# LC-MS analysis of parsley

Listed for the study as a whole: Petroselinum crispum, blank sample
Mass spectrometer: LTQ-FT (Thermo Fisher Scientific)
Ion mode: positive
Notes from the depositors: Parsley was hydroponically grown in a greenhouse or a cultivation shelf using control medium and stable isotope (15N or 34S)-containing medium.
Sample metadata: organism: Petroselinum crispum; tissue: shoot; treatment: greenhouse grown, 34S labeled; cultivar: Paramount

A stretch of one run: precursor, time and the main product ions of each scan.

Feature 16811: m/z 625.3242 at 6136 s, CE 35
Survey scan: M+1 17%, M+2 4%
strong (>30%): 565.4236 373.2196 363.0621 345.3732 253.1816 221.9841
medium (5-30%): 523.3917 521.3845 296.7769 265.1922

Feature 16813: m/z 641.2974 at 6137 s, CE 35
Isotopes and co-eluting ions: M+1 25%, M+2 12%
strong (>30%): 622.8054 604.7906 581.4467 573.3990 563.2880 559.5750 555.2736 527.3275 501.3757 283.2827

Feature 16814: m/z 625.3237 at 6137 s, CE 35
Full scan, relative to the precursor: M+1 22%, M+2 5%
strong (>30%): 565.3902 515.9450 373.2629 363.1508 266.0085 255.0289 252.9433 236.9754 208.9974 207.7681

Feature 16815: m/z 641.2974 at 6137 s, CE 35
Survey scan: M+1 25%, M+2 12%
strong (>30%): 614.4683 583.6371 568.4819 554.2305 553.4992 512.4022 500.6919 435.3623 327.2676 308.2958

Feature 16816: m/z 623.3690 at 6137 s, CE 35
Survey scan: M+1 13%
strong (>30%): 266.1205 265.0714 264.2568 254.0133 252.9968 252.0574 251.0510 235.0064 208.9999 191.0306

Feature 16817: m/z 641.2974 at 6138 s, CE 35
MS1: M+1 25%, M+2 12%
strong (>30%): 335.3624
medium (5-30%): 625.3613 624.7372 599.7834 581.7050 570.2526 549.4119 374.6678 336.2383 218.9719

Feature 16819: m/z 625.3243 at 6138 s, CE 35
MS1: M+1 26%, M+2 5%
strong (>30%): 581.1279 565.6357 523.3036 390.1017 363.1439 345.3007 297.1039 264.8621 237.0659 223.1597

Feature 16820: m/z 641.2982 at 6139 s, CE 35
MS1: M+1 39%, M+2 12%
strong (>30%): 623.4368 596.2482 539.6453 518.2664 491.3057 490.4985 427.3240 335.2784 207.8812

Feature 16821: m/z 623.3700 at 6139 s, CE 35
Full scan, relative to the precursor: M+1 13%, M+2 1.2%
strong (>30%): 265.0239 263.9907 253.0253 252.0065 250.9905 234.9067 221.0012 209.0159 192.9858 191.0630

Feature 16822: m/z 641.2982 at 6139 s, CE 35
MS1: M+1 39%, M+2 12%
strong (>30%): 625.0721 391.3603 372.3807 335.3682
medium (5-30%): 624.1255 601.5466 584.5986 491.1224 367.4313 299.1595

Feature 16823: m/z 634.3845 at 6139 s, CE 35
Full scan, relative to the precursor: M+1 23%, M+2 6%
strong (>30%): 262.9506 251.0851 221.1092 218.9522 207.0035 191.0294
medium (5-30%): 323.0010 307.1622 279.0867 234.9494

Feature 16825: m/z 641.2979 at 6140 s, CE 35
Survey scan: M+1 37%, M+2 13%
strong (>30%): 624.9265 623.5605 588.5793 579.3431 406.0928 335.4170
medium (5-30%): 598.7117 311.3419 279.9404

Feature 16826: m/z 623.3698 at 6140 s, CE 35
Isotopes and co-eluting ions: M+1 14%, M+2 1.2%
strong (>30%): 265.1088 264.2294 254.0634 252.9748 251.9792 251.0076 234.8846 220.9957 209.0967 190.9534

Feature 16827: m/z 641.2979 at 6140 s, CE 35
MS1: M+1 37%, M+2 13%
strong (>30%): 625.6149 624.7941 514.6281 459.2842 372.2956 371.3036
medium (5-30%): 391.3383 308.1169 287.2558 281.2937

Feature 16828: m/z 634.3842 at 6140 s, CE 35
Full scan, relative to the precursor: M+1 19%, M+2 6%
strong (>30%): 262.9819 251.0531 234.9983 221.0994 219.0874 206.9900 190.9771
medium (5-30%): 322.9559 295.0571 278.9422

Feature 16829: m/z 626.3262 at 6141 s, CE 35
strong (>30%): 373.3187 364.2740 363.1411

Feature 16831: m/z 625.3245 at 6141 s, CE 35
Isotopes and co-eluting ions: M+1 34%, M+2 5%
strong (>30%): 373.3151 363.4402

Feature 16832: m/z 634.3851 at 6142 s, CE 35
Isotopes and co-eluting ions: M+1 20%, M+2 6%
strong (>30%): 263.0413 251.0597 234.9653 221.0450 219.0522 206.9876 190.9347
medium (5-30%): 323.0153 306.9759 278.9405

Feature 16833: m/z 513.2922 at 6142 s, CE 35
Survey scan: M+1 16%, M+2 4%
strong (>30%): 495.3109 433.3631 407.4334 253.2000 245.1256 199.0241

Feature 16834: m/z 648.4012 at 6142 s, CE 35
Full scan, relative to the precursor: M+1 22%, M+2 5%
strong (>30%): 263.0448 250.9017 235.1193 221.0184 218.8626 207.1298 191.1540
medium (5-30%): 630.4451 629.7205 591.1534

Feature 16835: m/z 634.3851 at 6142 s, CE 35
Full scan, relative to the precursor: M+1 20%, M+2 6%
strong (>30%): 263.9092 262.9604 251.9888 251.0870 234.9584 221.1216 219.0489 208.0459 207.0576 190.9823

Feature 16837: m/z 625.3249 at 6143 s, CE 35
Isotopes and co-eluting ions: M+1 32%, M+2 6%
strong (>30%): 373.3469 363.2607

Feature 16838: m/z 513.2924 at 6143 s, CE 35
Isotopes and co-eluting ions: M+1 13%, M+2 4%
strong (>30%): 495.3845 445.4210 423.8710 402.4409 195.2384 191.0419
medium (5-30%): 485.5224

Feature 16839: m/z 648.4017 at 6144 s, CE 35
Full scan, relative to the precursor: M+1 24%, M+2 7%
strong (>30%): 592.0727 423.2764 263.2054 251.1256 221.0465 219.0751
medium (5-30%): 629.6867 309.2914 206.9202 190.9792

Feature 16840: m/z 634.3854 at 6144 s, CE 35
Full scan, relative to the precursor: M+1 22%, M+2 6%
strong (>30%): 264.0673 263.0871 252.1550 251.0804 234.9880 220.0882 219.0584 208.0801 206.8952 190.9747

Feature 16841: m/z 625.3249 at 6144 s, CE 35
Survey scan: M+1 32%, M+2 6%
strong (>30%): 609.3354 570.3076 392.0949 375.1736 374.3438 373.2191 364.2153 363.2711 292.1171
medium (5-30%): 567.2615

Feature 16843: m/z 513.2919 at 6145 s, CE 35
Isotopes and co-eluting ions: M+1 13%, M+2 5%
strong (>30%): 495.4932 494.7856 457.4962 426.7991 379.1357 333.2304
medium (5-30%): 496.7495 470.6558 423.4775 277.3211

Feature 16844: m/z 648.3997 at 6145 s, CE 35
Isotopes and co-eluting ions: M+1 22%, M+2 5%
strong (>30%): 590.7260 263.0557 251.1554 221.0404 219.0845 207.0076 191.0303
medium (5-30%): 592.5605 279.2194 235.2316

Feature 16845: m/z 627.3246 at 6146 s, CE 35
strong (>30%): 391.1718 374.3041 373.2094 363.3258
medium (5-30%): 609.2642 569.3782 525.3654 415.0833 292.2885 291.2366

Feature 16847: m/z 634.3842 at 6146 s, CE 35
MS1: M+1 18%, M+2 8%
strong (>30%): 617.3760 575.4440 263.9878 263.0903 252.0623 250.9624 235.0777 219.9336 208.0308 191.1287

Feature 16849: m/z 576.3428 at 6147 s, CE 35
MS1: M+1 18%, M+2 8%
strong (>30%): 263.1081 251.0650 207.0817
medium (5-30%): 468.8238 350.7991 294.9739 279.0681 219.0305 191.0186 163.0909

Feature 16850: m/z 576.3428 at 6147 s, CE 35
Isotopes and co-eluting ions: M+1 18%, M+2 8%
strong (>30%): 263.0432 250.9914 207.0412
medium (5-30%): 468.9337 350.8730 294.9761 278.8778 218.9659 190.9753 163.0252

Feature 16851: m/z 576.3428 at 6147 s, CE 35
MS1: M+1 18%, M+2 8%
strong (>30%): 469.9218 264.0273 263.1151 253.1136 252.0549 250.9932 207.9832 206.9734 190.9335
medium (5-30%): 218.9760

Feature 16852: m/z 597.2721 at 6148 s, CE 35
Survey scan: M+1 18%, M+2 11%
strong (>30%): 579.4946 578.5107 564.9282 539.4220 537.2197 529.4672 511.3506 510.4033
medium (5-30%): 546.9420 469.4691

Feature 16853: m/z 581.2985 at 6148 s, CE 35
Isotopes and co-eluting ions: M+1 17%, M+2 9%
strong (>30%): 563.3947 562.3854 549.5698 523.5021 520.7396 275.2200 264.9517 253.9498 252.9563 209.1142

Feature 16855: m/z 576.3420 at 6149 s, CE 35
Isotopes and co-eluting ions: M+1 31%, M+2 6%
strong (>30%): 263.0419 251.0939 207.0625
medium (5-30%): 468.8351 350.9910 295.0189 279.0927 219.0193 190.9188 163.0619

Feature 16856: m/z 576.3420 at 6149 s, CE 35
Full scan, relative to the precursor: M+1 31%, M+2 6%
strong (>30%): 262.9851 251.0675 206.9841
medium (5-30%): 468.9153 350.8239 294.9058 278.9203 218.9978 190.9900 163.0139

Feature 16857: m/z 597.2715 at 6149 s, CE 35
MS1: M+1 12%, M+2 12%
strong (>30%): 579.7084 578.7612 547.2653 533.2004 451.1969 431.2073 351.8504 311.0137
medium (5-30%): 511.1469 299.2667

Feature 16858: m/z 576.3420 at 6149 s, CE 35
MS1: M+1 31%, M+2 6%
strong (>30%): 469.8298 264.0081 263.0118 253.0397 252.0205 250.9890 208.0075 207.0708 190.9882
medium (5-30%): 218.8960

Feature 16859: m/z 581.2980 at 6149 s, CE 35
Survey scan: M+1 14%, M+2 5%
strong (>30%): 470.7390 319.1061 254.9962 254.1373 252.9108 221.9602 209.1809 179.0260
medium (5-30%): 549.6099 211.1948

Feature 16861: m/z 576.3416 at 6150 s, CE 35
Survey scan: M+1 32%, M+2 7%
strong (>30%): 262.9487 251.0613 207.0377
medium (5-30%): 468.8050 350.8042 294.9043 278.9198 219.0350 190.9658 163.1043

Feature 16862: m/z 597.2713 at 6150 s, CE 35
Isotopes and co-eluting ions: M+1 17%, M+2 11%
strong (>30%): 581.1606 561.1966 539.6895 523.3652 518.7632 465.3461 463.0327 417.3976 390.7006 388.3932

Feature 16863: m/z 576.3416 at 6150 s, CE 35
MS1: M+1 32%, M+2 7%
strong (>30%): 469.9490 263.0833 253.0959 252.0399 251.0311 208.0388 207.0252 190.9616
medium (5-30%): 264.0472 218.9827

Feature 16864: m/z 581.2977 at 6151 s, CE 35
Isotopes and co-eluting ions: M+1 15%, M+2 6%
strong (>30%): 319.1991 275.1494 254.1988 253.0651 209.8846 209.0718 192.8190
medium (5-30%): 265.2457 255.0826 207.0058

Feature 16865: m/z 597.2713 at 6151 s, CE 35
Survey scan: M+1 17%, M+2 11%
strong (>30%): 566.2036 551.4883 303.0081 183.0868
medium (5-30%): 579.6843 538.1675

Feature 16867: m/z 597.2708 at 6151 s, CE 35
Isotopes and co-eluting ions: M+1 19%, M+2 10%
strong (>30%): 570.2527 556.7615 532.4847 492.2000 407.2772 330.3073 321.3027 249.1523
medium (5-30%): 467.9470

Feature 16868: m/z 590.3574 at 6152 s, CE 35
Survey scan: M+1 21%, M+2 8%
strong (>30%): 263.0753 251.0352 219.0901 207.0479
medium (5-30%): 530.2197 234.9661 221.0847 202.8677 191.0276 177.0371

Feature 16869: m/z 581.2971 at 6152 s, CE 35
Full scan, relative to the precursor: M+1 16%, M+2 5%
strong (>30%): 581.3033
weak (<5%): 319.2939

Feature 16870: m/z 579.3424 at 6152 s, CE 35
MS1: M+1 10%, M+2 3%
strong (>30%): 470.8743 265.0067 253.0282 252.0592 251.0293 221.0540 209.1180 208.0796 207.0520 190.9152

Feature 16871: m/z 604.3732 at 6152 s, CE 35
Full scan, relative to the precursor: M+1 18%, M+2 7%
strong (>30%): 586.9982 544.9760 251.0868 207.0496
medium (5-30%): 576.7849 549.3282 542.1860 527.3282 331.2681 318.0234

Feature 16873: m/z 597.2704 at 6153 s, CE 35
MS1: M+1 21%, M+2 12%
strong (>30%): 552.7030 507.5624 428.3523 407.4017 369.1729

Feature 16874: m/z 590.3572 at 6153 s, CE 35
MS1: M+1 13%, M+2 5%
strong (>30%): 263.0756 251.0365 207.0679
medium (5-30%): 468.9471 350.9753 295.0859 278.8922 221.0874 218.8686 191.0529

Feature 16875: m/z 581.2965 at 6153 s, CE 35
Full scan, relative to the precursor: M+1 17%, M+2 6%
strong (>30%): 319.2831

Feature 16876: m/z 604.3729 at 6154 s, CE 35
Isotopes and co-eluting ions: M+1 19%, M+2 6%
strong (>30%): 263.0511 250.9975 207.0987
medium (5-30%): 469.1819 307.2854 294.7663 278.9139 221.0001 219.1041 191.0331

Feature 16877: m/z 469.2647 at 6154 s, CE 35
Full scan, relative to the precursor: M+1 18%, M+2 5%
strong (>30%): 454.1806 451.1599 438.9391
medium (5-30%): 427.8878 412.3386 368.4025 312.3376 270.2899 234.1132 227.2171

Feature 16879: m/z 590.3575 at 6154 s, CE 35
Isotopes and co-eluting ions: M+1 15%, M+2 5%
strong (>30%): 263.0725 251.0227 207.0606
medium (5-30%): 306.9962 294.9128 278.9939 235.1064 221.0179 219.0733 191.0417

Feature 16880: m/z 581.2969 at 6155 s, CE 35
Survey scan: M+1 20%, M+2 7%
strong (>30%): 581.3427

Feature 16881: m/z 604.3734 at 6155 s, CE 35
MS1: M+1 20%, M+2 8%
strong (>30%): 263.1207 251.0055 207.0602 190.9847
medium (5-30%): 468.9453 309.1425 306.8143 295.0124 235.0401 218.8960

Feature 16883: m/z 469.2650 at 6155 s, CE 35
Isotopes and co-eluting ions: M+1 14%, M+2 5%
strong (>30%): 452.1876 441.2143 426.4023 329.3579 328.2642 251.3013
medium (5-30%): 455.1807 369.2067

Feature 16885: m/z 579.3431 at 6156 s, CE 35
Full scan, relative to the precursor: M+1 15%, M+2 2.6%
strong (>30%): 471.0245 265.0369 252.9824 252.0465 251.0417 208.9790 208.0101 206.9935
medium (5-30%): 221.0075 191.0277
